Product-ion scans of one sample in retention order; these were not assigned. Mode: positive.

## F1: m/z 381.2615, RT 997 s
381.2578  999; 335.0963  221; 317.1748  161; 166.0874  78; 155.0955  75
67.0583  74; 135.0518  70; 181.0502  61; 105.0727  46; 234.1608  46

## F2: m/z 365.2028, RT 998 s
365.2028  999; 252.1214  523; 347.1762  104; 276.2143  51; 234.1047  38
206.1106  36; 230.0767  23; 154.0875  19; 140.1107  18; 128.0632  17

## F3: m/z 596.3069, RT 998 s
241.1568  999; 144.1000  392; 388.2072  356; 120.0794  328; 245.1406  269
480.2081  226; 70.0656  173; 217.1352  152; 466.1836  148; 388.2374  85

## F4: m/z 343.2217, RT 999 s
86.0980  999; 184.1340  314; 99.0447  266; 71.0527  100; 194.1167  90
132.1025  86; 297.1661  74; 281.1277  72; 269.1684  71; 101.0260  65

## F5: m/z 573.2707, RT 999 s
245.1210  999; 136.0750  720; 329.1568  523; 283.1449  346; 329.1419  336
217.1332  334; 317.1408  293; 243.1385  257; 408.1919  249; 337.1832  227

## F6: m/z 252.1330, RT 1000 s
206.1269  999; 252.1346  765; 95.0597  652; 150.0693  295; 180.0670  287
150.0500  197; 138.0680  189; 66.0369  174; 210.8994  155; 93.0470  103

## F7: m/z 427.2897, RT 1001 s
144.1036  999; 86.0981  449; 171.1089  307; 409.1749  296; 368.1591  225
70.0687  221; 143.1219  175; 211.0614  170; 257.1692  141; 257.1918  141

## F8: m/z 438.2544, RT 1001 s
438.2533  999; 325.1756  751; 392.1112  109; 346.1791  102; 420.1251  84
226.1092  82; 301.0653  71; 295.2146  71; 198.0373  58; 350.1395  51

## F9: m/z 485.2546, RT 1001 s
277.2142  999; 173.0185  637; 212.1289  427; 98.9832  336; 155.0087  219
295.2338  202; 229.1519  178; 186.1021  120; 173.9993  116; 161.1262  112

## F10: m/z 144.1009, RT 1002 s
128.0632  999; 84.9561  313; 98.9563  270; 84.9628  250; 55.9335  203
98.0912  202; 50.0182  192; 70.0622  170; 141.0553  161; 57.9392  155

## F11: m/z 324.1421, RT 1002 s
283.1298  999; 222.1284  885; 165.1071  646; 193.0886  476; 209.1197  463
130.0638  417; 149.0256  307; 208.0969  264; 306.2023  240; 265.1053  223

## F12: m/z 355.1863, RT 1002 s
327.1855  999; 134.0953  342; 250.9685  285; 179.0808  206; 266.9933  189
120.0887  169; 135.0993  149; 242.1129  120; 178.9694  103; 137.0951  90

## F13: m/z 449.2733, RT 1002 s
449.2699  999; 211.1518  109; 431.2682  67; 86.0988  60; 343.0078  60
241.0775  50; 167.0884  42; 315.1510  38; 81.0694  29; 306.2197  19

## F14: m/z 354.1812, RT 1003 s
326.1849  999; 134.0953  421; 259.1423  320; 120.0824  260; 207.1127  108
354.1773  70; 132.0773  57; 91.0554  56; 147.0854  50; 93.0749  48

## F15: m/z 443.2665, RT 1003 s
443.2718  999; 199.1121  386; 282.0666  368; 158.0961  367; 284.1931  308
170.0595  238; 185.1089  199; 156.0831  182; 151.0448  179; 145.0267  176

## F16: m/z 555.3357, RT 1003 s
321.2394  999; 375.2698  540; 537.2513  431; 374.1432  359; 271.1052  306
180.1106  249; 151.0362  228; 472.2058  202; 282.1555  156; 205.1958  133

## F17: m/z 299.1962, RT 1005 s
144.1037  999; 70.0684  588; 86.0986  283; 128.1064  242; 250.9846  153
192.9984  149; 283.0358  135; 239.0637  133; 267.0218  105; 281.0611  81

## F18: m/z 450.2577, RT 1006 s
450.2530  999; 261.1109  245; 337.1275  123; 120.0792  111; 230.0950  102
387.1595  99; 136.0691  88; 162.0960  86; 86.0977  78; 313.1100  60

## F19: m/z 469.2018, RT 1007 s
198.0922  999; 267.1544  444; 170.0943  354; 295.1367  323; 433.1533  174
226.0732  126; 70.0674  35

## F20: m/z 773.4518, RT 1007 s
773.4565  999; 580.3833  230; 755.2211  117; 580.3640  102; 211.1476  93
249.0916  92; 608.3585  79; 353.2321  60; 297.1796  55; 563.3135  50

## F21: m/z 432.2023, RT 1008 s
432.2080  999; 335.1540  284; 91.0574  30

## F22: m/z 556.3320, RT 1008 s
425.2514  999; 397.2476  858; 173.1310  850; 213.1569  629; 312.1605  571
86.0997  549; 538.3314  500; 245.1849  464; 425.2292  444; 407.2360  435

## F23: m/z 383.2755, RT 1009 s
383.2776  999; 337.0836  132; 337.1432  132; 309.1099  126; 209.0605  117
195.0439  75; 181.0732  72; 365.1649  69; 241.0722  56; 81.0721  48

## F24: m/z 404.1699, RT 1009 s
263.0925  999; 159.0808  363; 187.0755  279; 219.1059  166; 144.0583  163
131.0850  152; 205.0892  136; 173.0562  134; 141.0705  121; 157.0612  90

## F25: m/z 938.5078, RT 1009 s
938.5126  999; 660.3499  548; 362.1819  275; 249.0953  259; 589.2975  207
773.4409  174; 221.1044  114; 475.2715  81; 589.3257  55; 577.3170  55

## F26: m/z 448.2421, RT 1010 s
430.2382  999; 448.2406  696; 152.0698  459; 301.1107  380; 86.0975  366
283.1628  221; 116.0726  189; 192.1031  182; 184.0938  178; 169.0773  171

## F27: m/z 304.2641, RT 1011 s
304.2637  999; 146.0945  196; 160.1111  120; 174.1280  84; 286.2519  73
161.1151  63; 232.0880  35; 288.2281  31; 214.1047  27; 161.1258  23

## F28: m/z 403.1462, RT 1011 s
231.1718  999; 385.0769  645; 385.1850  645; 357.1418  621; 189.0584  602
288.1011  372; 86.0982  305; 175.0705  290; 313.0962  194; 176.1074  145

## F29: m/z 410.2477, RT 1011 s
213.1277  999; 236.1256  555; 70.0671  414; 323.1286  376; 132.1024  328
364.1260  218; 149.0222  209; 254.1409  182; 128.0665  129; 255.1239  121

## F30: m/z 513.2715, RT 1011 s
513.2728  999; 237.0604  347; 144.1037  222; 209.0688  178; 330.1187  149
356.1211  116; 325.1236  111; 279.1659  103; 116.0755  88; 338.1103  75

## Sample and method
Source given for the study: vinegar
Mass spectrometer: Agilent 5977B,  TripleTOF5600
Sample: material: commercial vinegar
Study: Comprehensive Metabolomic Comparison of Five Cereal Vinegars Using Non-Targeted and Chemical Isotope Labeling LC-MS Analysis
